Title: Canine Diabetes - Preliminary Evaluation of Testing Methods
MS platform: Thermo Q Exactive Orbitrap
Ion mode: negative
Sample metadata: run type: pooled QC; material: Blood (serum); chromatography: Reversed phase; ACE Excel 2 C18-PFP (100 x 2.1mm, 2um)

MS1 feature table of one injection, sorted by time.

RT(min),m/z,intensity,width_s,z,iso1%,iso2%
0.71,266.9446,4.4e4,2,-,-,-
0.71,400.9767,4.2e4,1,-,-,-
0.71,285.0549,4.1e4,1,-,-,-
0.71,144.9776,4.0e4,1,-,-,-
0.71,191.2947,3.6e4,1,-,-,-
0.71,302.9970,3.4e4,1,-,-,-
0.71,180.9993,3.3e4,1,-,-,-
0.72,76.9537,2.5e5,3,-,-,-
0.72,310.9947,1.9e5,2,-,-,-
0.72,78.9508,1.9e5,3,-,-,-
0.72,430.9628,1.8e5,1,-,-,-
0.72,334.0359,1.8e5,1,-,-,-
0.72,304.0253,1.6e5,1,-,-,-
0.72,332.9678,1.6e5,1,-,-,-
0.72,168.9489,1.3e5,2,-,-,-
0.72,369.9968,9.5e4,1,-,-,-
0.72,368.9235,8.0e4,1,-,-,-
0.72,407.0054,7.9e4,1,-,-,-
0.72,211.0785,7.4e4,1,-,-,-
0.72,88.9012,6.0e4,2,-,-,-
0.72,89.0767,5.3e4,3,-,-,-
0.72,168.9299,5.0e4,4,-,-,-
0.72,323.9466,4.8e4,1,-,-,-
0.72,162.9118,4.4e4,1,-,-,-
0.72,267.0033,4.1e4,2,-,-,-
0.72,215.4796,3.7e4,2,-,-,-
0.72,372.0130,3.6e4,1,-,-,-
0.72,194.9283,3.3e4,2,-,-,-
0.72,278.9799,2.2e5,5,-,-,-
0.72,258.9710,1.6e5,3,-,-,-
0.72,346.0359,1.4e5,1,-,-,-
0.72,328.9713,1.3e5,3,-,-,-
0.72,166.9328,1.3e5,3,-,-,-
0.72,130.9253,1.0e5,2,-,-,-
0.72,293.9968,8.7e4,1,-,-,-
0.72,259.9742,8.4e4,1,-,-,-
0.72,307.0113,6.3e4,1,-,-,-
0.72,233.9784,5.8e4,1,-,-,-
0.72,290.9470,5.4e4,2,-,-,-
0.72,130.9571,5.2e4,2,-,-,-
